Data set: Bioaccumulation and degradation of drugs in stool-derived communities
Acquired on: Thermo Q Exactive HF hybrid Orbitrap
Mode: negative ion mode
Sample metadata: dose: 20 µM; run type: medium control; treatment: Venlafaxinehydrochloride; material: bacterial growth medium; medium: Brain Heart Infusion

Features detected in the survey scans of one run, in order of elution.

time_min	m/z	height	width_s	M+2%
0.68	213.916	2.4e5	5	-
0.68	141.055	1.8e5	4	-
0.68	186.897	2.7e5	5	-
0.68	121.076	2.4e5	3	-
0.68	129.975	1.4e5	6	-
0.69	195.906	1.5e6	5	-
0.69	124.040	1.3e6	5	-
0.69	239.904	1.1e6	5	-
0.69	114.055	9.0e5	8	-
0.69	102.985	5.4e5	4	-
0.69	264.088	5.0e5	5	-
0.69	320.110	4.2e5	6	-
0.69	103.919	3.3e5	3	-
0.69	208.856	1.7e5	7	-
0.69	419.215	1.5e5	5	-
0.69	60.474	1.5e5	5	-
0.69	60.475	1.4e5	5	-
0.70	239.067	1.3e6	2	-
0.70	149.027	9.7e5	6	-
0.70	337.993	4.1e5	4	-
0.70	232.028	3.9e5	5	-
0.70	366.152	3.7e5	6	-
0.70	349.116	3.0e5	4	-
0.70	170.884	3.0e5	5	-
0.70	184.007	2.1e5	8	-
0.70	255.822	2.0e5	7	-
0.70	278.068	1.9e5	4	-
0.70	352.119	1.9e5	6	-
0.70	231.943	1.8e5	4	-
0.70	590.247	1.7e5	5	-
0.70	368.146	1.6e5	6	-
0.70	224.827	1.4e5	4	-
0.70	249.849	1.4e5	3	-
0.70	364.137	1.3e5	6	-
0.70	431.215	1.3e5	6	-
0.70	222.830	1.3e5	4	-
0.70	265.104	9.0e5	5	-
0.70	375.189	7.8e5	6	-
0.70	221.078	4.7e5	3	-
0.70	153.019	3.3e5	3	-
0.70	269.078	3.2e5	5	-
0.70	405.199	3.0e5	5	-
0.70	388.136	2.6e5	5	-
0.70	290.009	2.5e5	4	-
0.70	343.126	2.2e5	4	-
0.70	351.918	2.0e5	5	-
0.70	272.076	2.0e5	3	-
0.70	227.140	2.0e5	11	-
0.70	253.046	1.7e5	3	-
0.70	316.101	1.6e5	6	-
0.70	306.094	1.5e5	4	-
0.70	385.993	1.5e5	5	-
0.70	149.912	1.4e5	4	-
0.70	197.808	1.3e5	2	-
0.70	204.932	1.3e5	5	-
0.71	168.041	5.8e5	2	-
0.71	190.050	5.7e5	8	-
0.71	362.157	1.9e5	5	-
0.71	417.199	1.5e5	4	-
0.71	448.184	1.5e5	5	-
0.71	345.178	1.4e5	3	-
0.71	63.992	1.4e5	6	-
0.71	207.062	1.3e5	2	-
0.72	68.995	1.3e6	4	-
0.72	411.131	3.8e5	6	-
0.72	171.946	2.7e5	2	-
0.72	144.959	2.3e5	3	-
0.72	255.062	2.3e5	3	-
0.72	102.055	2.2e5	3	-
0.72	243.060	2.0e5	3	-
0.72	349.902	1.7e5	2	-
0.72	126.055	1.7e5	7	-
0.72	174.002	1.4e5	2	-
0.72	219.008	1.3e5	6	-
0.73	187.042	1.4e6	3	-
0.73	188.949	1.0e6	3	-
0.73	128.017	7.4e5	4	-
0.73	157.011	6.0e5	3	-
0.73	292.115	4.1e5	3	-
0.73	186.045	2.9e5	2	-
0.73	280.130	2.1e5	4	-
0.73	256.065	1.7e5	6	-
0.73	232.975	1.7e5	2	-
0.73	103.058	1.6e5	4	-
0.73	299.089	1.5e5	4	-
0.73	100.076	1.4e5	3	-
0.73	175.061	5.7e5	9	-
0.73	87.008	5.3e5	8	-
0.73	320.074	3.4e5	5	-
0.73	159.007	2.6e5	10	-
0.73	179.001	1.9e5	6	-
0.73	291.200	1.9e5	8	-
0.73	362.993	1.8e5	2	-
0.73	197.093	1.7e5	7	-
0.73	242.093	1.4e5	7	-
0.74	94.994	1.1e6	4	-
0.74	218.013	9.7e5	3	-
0.74	216.056	5.1e5	3	-
0.74	175.097	5.1e5	3	-
0.74	527.252	4.7e5	5	-
